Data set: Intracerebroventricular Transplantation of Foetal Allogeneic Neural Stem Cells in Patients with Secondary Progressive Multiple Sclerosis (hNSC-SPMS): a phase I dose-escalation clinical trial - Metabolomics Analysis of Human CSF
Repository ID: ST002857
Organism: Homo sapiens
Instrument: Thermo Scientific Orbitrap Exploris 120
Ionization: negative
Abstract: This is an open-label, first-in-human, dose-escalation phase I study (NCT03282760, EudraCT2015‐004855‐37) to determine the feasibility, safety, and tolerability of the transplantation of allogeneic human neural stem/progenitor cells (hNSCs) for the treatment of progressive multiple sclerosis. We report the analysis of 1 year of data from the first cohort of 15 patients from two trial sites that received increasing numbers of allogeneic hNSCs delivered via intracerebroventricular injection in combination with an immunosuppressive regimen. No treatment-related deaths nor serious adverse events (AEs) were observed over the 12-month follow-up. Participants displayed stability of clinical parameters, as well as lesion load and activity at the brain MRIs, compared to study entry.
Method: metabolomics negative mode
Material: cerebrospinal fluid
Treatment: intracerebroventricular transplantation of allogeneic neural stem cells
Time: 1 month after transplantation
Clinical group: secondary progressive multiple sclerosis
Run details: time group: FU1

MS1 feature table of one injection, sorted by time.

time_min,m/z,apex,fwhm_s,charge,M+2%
2.23,134.047,9.2e4,3,-,-
2.23,102.957,7.6e4,3,-,-
2.23,225.008,1.0e6,2,-,-
2.23,417.341,9.9e5,5,1,-
2.23,240.023,8.2e5,1,-,-
2.23,377.290,3.7e5,5,-,-
2.23,451.023,2.9e5,2,-,-
2.23,329.288,2.9e5,7,-,-
2.23,670.176,2.6e5,6,-,-
2.23,269.212,2.6e5,3,-,-
2.23,381.241,2.5e5,2,-,-
2.23,342.178,2.4e5,4,-,-
2.23,702.597,1.3e5,4,-,-
2.23,363.185,9.5e4,3,-,-
2.23,381.260,7.7e4,2,-,-
2.24,389.077,9.4e5,1,-,-
2.24,563.381,8.1e5,1,-,-
2.24,136.892,7.4e5,5,-,-
2.24,300.030,6.5e5,2,-,-
2.24,306.197,6.4e5,9,-,-
2.24,83.050,6.4e5,1,-,-
2.24,339.179,6.0e5,1,-,-
2.24,435.082,5.7e5,1,-,-
2.24,426.052,5.5e5,1,-,-
2.24,302.022,3.9e5,2,-,-
2.24,127.040,3.1e5,1,-,-
2.24,135.895,3.1e5,6,-,-
2.24,421.281,2.9e5,1,-,-
2.24,368.266,2.7e5,2,-,-
2.24,420.154,2.3e5,4,-,-
2.24,617.482,1.9e5,5,-,-
2.24,585.528,1.8e5,1,-,-
2.24,387.294,1.3e5,2,-,-
2.24,613.559,9.2e4,2,-,-
2.24,953.123,8.8e4,2,-,-
2.24,183.139,7.0e5,1,-,-
2.24,225.150,6.5e5,2,-,-
2.24,449.294,4.5e5,5,-,-
2.24,803.105,3.4e5,9,-,-
2.24,805.104,2.5e5,4,-,-
2.24,201.906,2.0e5,2,-,-
2.24,427.182,1.7e5,3,-,-
2.24,397.254,1.4e5,2,-,-
2.24,118.016,1.3e5,4,-,-
2.24,348.203,1.3e5,3,-,-
2.25,243.197,8.0e5,1,-,-
2.25,536.381,3.4e5,3,-,-
2.25,528.070,6.9e5,2,1,-
2.25,575.070,4.6e5,2,-,-
2.25,161.914,2.9e5,5,-,-
2.26,407.265,1.4e6,10,1,-
2.26,453.271,1.4e6,12,-,-
2.26,375.042,1.3e6,1,-,-
2.26,301.041,9.5e5,1,-,-
2.26,136.863,7.8e5,5,-,-
2.26,326.188,4.2e5,2,-,-
2.26,127.897,2.8e5,3,-,-
2.26,405.304,2.6e5,5,-,-
2.26,444.246,9.2e5,6,-,-
2.26,379.216,9.0e5,2,-,-
2.26,421.148,7.3e5,9,-,-
2.26,441.263,4.7e5,1,-,-
2.26,896.154,4.5e5,5,-,-
2.26,473.385,3.8e5,6,-,-
2.26,505.046,3.0e5,1,-,-
2.26,577.067,2.7e5,3,-,-
2.26,611.384,2.7e5,4,-,-
2.26,138.860,2.5e5,2,-,-
2.26,275.054,2.3e5,4,-,-
2.27,343.171,1.0e6,4,-,-
2.27,432.032,7.4e5,2,-,-
2.27,339.200,6.2e5,9,-,-
2.27,248.080,4.8e5,2,-,-
2.27,119.947,4.6e5,8,-,-
2.27,929.133,3.2e5,3,1,81
2.27,614.358,2.9e5,2,-,-
2.27,325.184,1.0e6,11,-,-
2.27,134.866,9.4e5,21,-,-
2.27,302.985,5.3e5,2,-,-
2.27,392.317,2.2e5,2,-,-
2.28,136.863,6.5e5,1,-,-
2.28,226.987,4.8e5,1,-,-
2.28,146.966,2.4e5,3,-,-
2.28,525.041,2.3e5,2,-,-
2.28,167.837,2.0e5,2,-,-
2.28,224.804,1.3e5,4,-,-
2.28,453.091,1.3e6,1,-,-
2.28,581.104,1.0e6,1,1,-
2.28,509.010,7.7e5,2,-,-
2.28,232.925,5.8e5,1,-,-
2.28,531.101,5.1e5,1,-,-
2.28,479.108,4.4e5,1,-,-
2.28,689.288,4.0e5,1,-,-
2.28,472.079,3.8e5,1,-,-
2.28,943.184,2.7e5,4,-,-
2.28,511.007,2.4e5,2,-,-
2.28,277.033,1.7e5,4,-,-
2.28,526.202,1.1e5,1,-,-
2.28,743.139,1.2e6,1,1,-
2.28,508.012,4.3e5,1,-,-
2.28,540.094,3.6e5,2,-,-
2.28,174.887,1.7e5,3,-,-
2.29,523.062,6.9e5,2,1,-
2.29,505.052,4.8e5,1,-,-
2.29,282.995,4.8e5,2,-,-
2.29,391.019,1.8e5,3,-,-
2.29,147.959,1.6e5,17,-,-
2.29,301.006,9.2e5,1,-,-
2.29,595.102,6.3e5,2,1,-
2.29,242.038,5.6e5,1,-,-
2.29,593.122,5.0e5,3,-,-
2.29,167.020,4.0e5,1,-,-
2.29,125.900,3.7e5,16,-,-
2.29,311.063,3.5e5,2,-,-
2.29,945.183,2.9e5,3,1,66
2.29,157.123,2.2e5,4,-,-
2.30,353.049,1.2e6,1,-,-
2.30,445.085,1.1e6,1,1,26
2.30,463.095,9.1e5,1,1,22
2.30,463.059,8.2e5,4,-,-
2.30,123.902,8.1e5,26,-,-
2.30,136.863,8.0e5,5,-,-
2.30,126.965,7.8e5,13,-,-
2.30,357.014,6.5e5,1,-,-
2.30,297.153,4.8e5,9,-,-
2.30,526.091,4.3e5,1,-,-
2.30,527.091,2.4e5,1,-,-
2.30,944.185,2.3e5,4,-,-
2.30,932.130,1.7e5,3,-,-
2.30,746.118,1.2e5,2,-,-
2.30,729.142,9.4e5,3,1,50
2.30,595.119,7.7e5,2,1,-
2.30,639.031,6.9e5,1,-,-
2.30,126.905,4.6e5,8,-,-
2.30,619.283,4.5e5,1,-,-
2.30,525.201,3.7e5,6,-,-
2.30,92.928,2.8e5,4,-,-
2.30,201.906,2.2e5,4,-,-
2.30,300.080,2.0e5,3,-,-
2.30,399.275,1.9e5,1,-,-
2.30,465.056,1.7e5,2,-,-
2.30,470.287,1.6e5,4,-,-
2.30,953.122,1.5e5,2,-,-
2.30,614.358,1.5e5,6,-,-
2.31,662.056,8.5e5,1,1,54
2.31,271.228,6.5e5,2,1,-
2.31,705.097,3.6e5,3,-,-
2.31,486.020,3.1e5,2,-,-
2.31,594.123,2.6e5,3,-,-
2.31,74.991,1.7e5,3,-,-
2.31,284.268,1.2e5,5,-,-
2.31,281.249,1.1e5,5,-,-
2.31,393.296,1.0e5,5,-,-
2.31,307.201,1.0e5,4,-,-
2.31,571.112,8.0e4,5,-,-
2.31,706.097,2.9e5,2,-,-
2.31,707.094,2.9e5,3,1,-
2.31,713.014,1.6e5,2,-,-
2.31,677.449,1.6e5,4,-,-
2.31,366.168,1.4e5,6,-,-
2.31,248.582,1.2e5,5,-,-
2.31,225.796,7.4e4,4,-,-
2.32,419.051,1.3e6,2,-,-
2.32,669.121,4.4e5,2,1,42
2.32,216.854,2.5e5,5,-,-
2.32,512.039,2.4e5,3,-,-
2.32,283.049,2.1e5,2,-,-
2.32,930.133,2.1e5,4,-,-
2.32,411.170,1.5e5,4,-,-
2.32,256.236,1.5e5,5,-,-
2.32,129.056,1.4e5,3,-,-
2.32,405.286,1.2e5,5,-,-
2.32,404.292,1.2e5,4,-,-
2.32,421.299,9.9e4,5,-,-
2.32,715.011,9.5e4,1,-,-
2.32,179.056,8.8e4,4,-,-
2.32,376.041,7.7e5,1,-,-
2.32,269.212,5.1e5,2,-,-
2.32,377.039,3.9e5,1,-,-
2.32,732.116,1.9e5,2,-,-
2.32,391.289,1.3e5,5,-,-
2.32,403.325,9.8e4,2,-,-
2.32,426.322,8.6e4,2,-,-
2.32,71.014,7.1e4,4,-,-
2.32,158.939,8.5e5,4,-,-
2.32,118.927,7.5e5,5,-,-
2.32,197.155,3.1e5,2,-,-
2.32,366.163,1.6e5,5,-,-
2.32,402.278,1.2e5,2,-,-
2.32,149.061,1.1e5,1,-,-
2.32,279.164,8.5e4,4,-,-
2.32,146.035,7.8e4,2,-,-
2.33,445.085,1.0e6,1,-,-
2.33,501.069,8.3e5,2,-,-
2.33,526.091,6.8e5,1,-,-
2.33,463.095,6.3e5,2,-,-
2.33,221.155,3.3e5,2,-,-
2.33,358.993,1.7e5,2,-,-
2.33,957.153,1.1e5,3,-,-
2.33,417.268,8.8e4,2,-,-
2.33,515.450,5.1e5,2,-,-
2.33,275.036,3.2e5,5,-,-
2.33,333.138,2.3e5,1,-,-
2.33,403.270,1.8e5,2,-,-
2.33,253.075,1.7e5,1,-,-
2.33,653.048,1.7e5,2,-,-
2.33,497.093,1.4e5,6,-,-
2.33,525.041,1.4e5,2,-,-
2.33,655.045,1.2e5,2,-,-
2.33,158.871,1.1e5,4,-,-
2.33,387.293,1.1e5,3,-,-
2.33,342.173,1.1e5,3,-,-
2.34,561.018,2.9e5,1,-,-
2.34,344.175,1.7e5,4,-,-
2.34,367.285,1.6e5,3,-,-
2.34,355.249,1.1e5,3,-,-
2.34,443.196,9.3e4,4,-,-
2.34,793.168,8.7e4,3,-,-
2.34,485.271,8.2e4,4,-,-
2.34,485.020,1.3e6,1,1,-
2.34,509.064,9.7e5,1,-,-
2.34,333.228,9.2e5,1,-,-
2.34,488.017,2.4e5,2,-,-
2.34,749.135,1.0e5,2,-,-
2.35,413.015,7.4e5,1,-,-
2.35,507.031,6.9e5,1,-,-
2.35,436.041,6.4e5,1,-,-
2.35,357.013,5.0e5,3,-,-
2.35,437.059,2.3e5,1,-,-
2.35,659.027,1.8e5,2,-,-
2.35,313.042,1.4e5,1,-,-
2.35,95.952,9.1e4,4,-,-
2.35,377.039,3.0e5,2,-,-
2.35,435.009,1.4e5,2,-,-
2.35,156.991,9.6e4,3,-,-
2.35,112.999,7.8e4,2,-,-
2.36,806.135,5.3e5,2,1,49
2.36,439.069,4.3e5,3,1,-
2.36,803.160,2.0e5,2,1,61
2.36,653.087,1.2e5,2,-,-
2.36,227.015,8.4e4,4,-,-
2.36,515.450,8.9e5,1,1,-
2.36,645.130,5.7e5,3,1,78
2.36,389.040,4.5e5,1,-,-
2.36,515.067,3.9e5,1,1,62
2.36,886.608,3.5e5,1,-,-
2.36,342.178,3.0e5,2,-,-
2.36,669.175,2.5e5,5,-,-
2.36,267.158,2.2e5,2,-,-
2.36,672.149,2.0e5,2,1,-
2.36,237.044,1.8e5,1,-,-
2.36,379.244,1.2e5,4,-,-
2.36,397.254,1.2e5,4,-,-
2.36,542.086,9.4e4,1,-,-
2.36,581.050,8.5e4,4,-,-
2.36,881.084,8.5e4,2,-,-
2.36,464.114,7.0e4,3,-,-
2.36,474.388,6.5e4,2,-,-
2.37,327.094,1.6e5,1,-,-
2.37,401.141,1.2e5,4,-,-
2.37,526.203,9.6e4,4,-,-
2.37,883.082,7.2e4,2,-,-
2.37,523.062,1.4e6,1,1,25
2.37,519.104,7.4e5,2,1,25
2.37,561.036,2.7e5,1,-,-
2.37,586.058,2.3e5,2,-,-
2.37,560.039,2.1e5,1,-,-
2.37,579.125,1.3e5,1,-,-
2.37,285.244,8.3e4,2,-,-
2.37,307.194,2.5e5,4,-,-
2.37,493.033,1.4e5,4,-,-
2.37,445.112,1.3e5,3,-,-
2.37,353.200,6.8e4,1,-,-
2.38,635.037,1.2e6,1,1,63
2.38,599.060,1.2e6,1,1,31
2.38,659.081,2.8e5,1,-,-
2.38,199.170,1.3e5,2,-,-
2.38,721.128,9.3e4,2,-,-
2.38,434.320,7.0e5,3,-,-
2.38,80.917,5.5e5,10,-,-
2.38,419.302,3.9e5,2,-,-
2.39,118.927,1.3e6,11,-,-
2.39,247.044,9.4e5,1,-,-
2.39,136.863,7.6e5,2,-,-
2.39,510.365,5.9e5,7,-,-
2.39,595.102,5.5e5,2,1,39
2.39,155.002,4.5e5,7,-,-
2.39,275.054,4.1e5,1,-,-
2.39,120.032,3.4e5,26,-,-
2.39,166.994,3.0e5,9,-,-
2.39,103.040,2.7e5,2,-,-
2.39,150.989,2.6e5,4,-,-
2.39,94.981,2.3e5,6,-,-
2.39,92.025,2.1e5,2,-,-
2.39,512.362,1.6e5,6,-,-
2.39,450.093,1.4e6,1,-,-
2.39,211.046,1.1e6,1,-,-
2.39,359.048,7.9e5,1,-,-
2.39,169.034,7.6e5,1,-,-
2.39,300.026,6.0e5,2,-,-
2.39,265.148,5.6e5,10,-,-
2.39,125.899,3.5e5,4,-,-
2.39,116.972,3.1e5,2,-,-
2.39,101.024,2.8e5,2,-,-
2.39,454.274,2.3e5,2,-,-
2.39,549.290,2.1e5,5,-,-
2.39,822.117,1.9e5,3,-,-
2.39,367.223,1.7e5,7,-,-
2.39,405.304,1.7e5,8,-,-
2.39,112.999,1.7e5,4,-,-
2.40,74.991,1.1e6,1,-,-
2.40,239.077,9.3e5,5,-,-
2.40,469.283,4.7e5,5,-,-
2.40,93.001,4.6e5,4,-,-
2.40,282.995,4.5e5,1,-,-
2.40,611.383,3.4e5,2,-,-
2.40,82.954,3.0e5,11,-,-
2.40,236.096,3.0e5,6,-,-
2.40,297.244,2.7e5,3,-,-
2.40,163.040,2.1e5,1,-,-
2.40,138.860,2.0e5,5,-,-
2.40,115.004,1.9e5,2,-,-
2.40,821.116,1.9e5,6,-,-
2.40,507.085,1.9e5,1,-,-
2.40,293.179,1.9e5,2,-,-
2.40,393.104,1.7e5,2,-,-
2.40,588.342,1.6e5,8,-,-
2.40,277.051,1.6e5,3,-,-
2.40,112.988,9.4e5,8,-,-
2.40,92.022,4.6e5,2,-,-
2.40,589.336,2.8e5,4,-,-
2.40,409.263,2.4e5,4,-,-
2.40,112.955,2.4e5,7,-,-
2.40,527.253,2.1e5,5,-,-
2.40,84.951,1.4e5,7,-,-
2.40,215.033,1.3e5,3,-,-
2.41,523.117,1.4e6,1,-,-
2.41,445.085,1.0e6,1,-,-
2.41,455.048,7.4e5,1,-,-
2.41,303.003,7.1e5,1,-,-
2.41,613.076,2.5e5,2,-,-
2.42,539.094,1.1e6,2,1,-
2.42,531.046,8.4e5,1,1,-
2.42,74.991,7.0e5,1,-,-
2.42,585.099,1.2e6,1,1,-
2.42,662.056,1.0e6,2,-,-
2.42,305.964,5.7e5,2,-,-
2.42,232.925,4.9e5,1,-,-
2.42,649.089,4.6e5,2,-,-
2.42,525.076,4.5e5,2,-,-
2.42,466.090,4.3e5,1,-,-
2.42,593.373,3.8e5,6,-,-
2.42,299.051,3.6e5,2,-,-
2.42,408.269,3.0e5,4,-,-
2.42,364.985,2.8e5,2,-,-
2.42,954.123,1.7e5,2,-,-
2.42,663.506,1.1e5,2,-,-
2.43,92.022,9.4e5,3,-,-
2.43,167.044,7.3e5,2,-,-
2.43,583.029,3.2e5,2,1,-
2.43,243.053,2.4e5,3,-,-
2.43,779.517,2.1e5,5,-,-
2.43,469.292,1.7e5,6,-,-
2.43,823.115,1.3e5,3,-,-
2.43,743.194,1.3e6,3,1,53
2.43,745.118,7.5e5,2,1,49
2.43,781.095,4.2e5,2,-,-
2.43,782.096,3.8e5,2,1,-
2.43,860.090,2.1e5,4,-,-
2.43,158.871,1.4e5,4,-,-
2.44,205.160,1.3e6,1,-,-
2.44,445.353,1.2e6,3,1,-
2.44,731.067,1.1e6,3,1,46
2.44,74.991,9.3e5,2,-,-
2.44,505.051,8.4e5,1,-,-
2.44,661.024,4.1e5,2,-,-
2.44,655.068,3.6e5,2,1,-
2.44,159.939,3.4e5,6,-,-
2.44,300.044,3.0e5,3,-,-
2.44,785.053,2.9e5,1,-,-
2.44,446.242,2.9e5,6,-,-
2.44,321.063,2.7e5,2,-,-
2.44,787.052,2.6e5,1,-,-
2.44,169.834,1.7e5,6,-,-
2.44,806.105,1.5e5,2,-,-
2.44,282.995,1.5e5,2,-,-
2.44,351.052,1.3e5,6,-,-
2.44,945.184,1.3e5,2,-,-
2.44,551.363,1.3e5,2,-,-
2.45,573.091,1.4e6,2,1,-
2.45,604.086,1.0e6,1,-,-
2.45,657.029,8.8e5,1,1,-
2.45,241.039,5.3e5,3,-,-
2.45,421.309,5.0e5,3,1,37
2.45,316.057,3.4e5,1,-,-
2.45,629.125,1.6e5,2,-,-
2.45,861.089,1.2e5,2,-,-
2.45,857.093,4.0e5,3,1,90
2.45,340.203,1.3e5,2,-,-
2.45,595.101,1.3e5,2,-,-
